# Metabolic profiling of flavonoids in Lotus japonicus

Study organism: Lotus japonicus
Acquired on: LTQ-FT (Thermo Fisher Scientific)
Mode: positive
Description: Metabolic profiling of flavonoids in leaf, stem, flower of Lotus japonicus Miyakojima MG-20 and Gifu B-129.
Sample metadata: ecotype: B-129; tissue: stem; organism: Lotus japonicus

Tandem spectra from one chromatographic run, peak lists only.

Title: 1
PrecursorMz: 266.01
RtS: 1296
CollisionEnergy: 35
m_z: [249.05]
intensity: [100]

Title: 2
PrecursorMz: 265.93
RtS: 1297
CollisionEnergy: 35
m_z: [249.08]
intensity: [100]

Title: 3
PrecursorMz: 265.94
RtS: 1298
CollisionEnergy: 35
m_z: [249.06]
intensity: [100]

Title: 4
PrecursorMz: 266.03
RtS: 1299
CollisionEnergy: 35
m_z: [249.08]
intensity: [100]

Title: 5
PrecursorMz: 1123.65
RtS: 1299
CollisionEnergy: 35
m_z: [863.48, 994.59, 995.60, 1037.65, 1038.59, 1065.65, 1066.66, 1067.70, 1095.65, 1096.64, 1105.65, 1106.69, 1107.77]
intensity: [3, 8, 5, 3, 3, 100, 65, 19, 3, 3, 24, 17, 4]

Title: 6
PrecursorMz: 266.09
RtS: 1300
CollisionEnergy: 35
m_z: [249.03]
intensity: [100]

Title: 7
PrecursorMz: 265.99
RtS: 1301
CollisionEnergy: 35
m_z: [249.09]
intensity: [100]

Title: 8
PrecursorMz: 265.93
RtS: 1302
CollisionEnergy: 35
m_z: [249.05]
intensity: [100]

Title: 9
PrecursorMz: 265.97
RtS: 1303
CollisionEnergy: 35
m_z: [249.16]
intensity: [100]

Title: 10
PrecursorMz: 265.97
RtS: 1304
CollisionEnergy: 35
m_z: [248.99]
intensity: [100]

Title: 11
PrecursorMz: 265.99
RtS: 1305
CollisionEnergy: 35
m_z: [249.06]
intensity: [100]

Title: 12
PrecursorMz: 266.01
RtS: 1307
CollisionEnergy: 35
m_z: [249.08]
intensity: [100]
